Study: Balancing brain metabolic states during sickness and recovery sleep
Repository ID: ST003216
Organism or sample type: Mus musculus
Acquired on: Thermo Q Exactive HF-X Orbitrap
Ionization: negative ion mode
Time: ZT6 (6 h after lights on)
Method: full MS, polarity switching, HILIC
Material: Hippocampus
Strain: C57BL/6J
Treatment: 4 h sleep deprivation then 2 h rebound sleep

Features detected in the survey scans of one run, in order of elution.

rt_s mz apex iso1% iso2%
486 320.0919 4.5e5 - -
487 290.0881 1.3e6 12 -
487 181.0717 1.3e6 - -
488 157.1232 4.1e6 - -
488 143.1076 3.2e6 - -
488 165.0404 2.9e6 - -
488 401.0571 1.2e6 - -
488 192.0230 8.7e5 - -
488 333.0496 4.1e5 - -
490 102.0195 4.1e5 - -
491 115.0035 7.2e5 - -
492 121.0294 4.0e6 - -
492 111.0086 3.1e6 - -
492 219.1753 3.0e6 - -
492 99.0087 1.0e6 - -
492 145.0141 9.5e5 - -
492 347.1030 3.0e5 - -
493 85.0294 1.2e6 - -
494 112.9879 9.9e5 - -
495 190.0356 9.5e5 - -
495 234.9233 6.5e5 - -
495 105.9358 3.8e5 - -
495 230.0668 3.0e5 - -
496 101.0607 4.1e6 - -
496 87.0451 3.1e6 - -
496 209.0302 2.9e6 - -
496 129.0920 2.5e6 - -
496 84.0090 1.7e6 - -
496 89.0243 1.5e6 - -
496 171.1390 1.5e6 - -
496 166.9936 1.2e6 - -
496 365.0359 9.2e5 - -
496 368.0549 8.9e5 - -
496 130.0225 6.9e5 - -
496 278.9983 4.5e5 - -
497 157.1233 4.3e6 - -
497 93.0345 4.2e6 - -
497 143.0348 3.3e6 - -
497 175.0056 2.7e6 - -
497 85.0294 2.4e6 - -
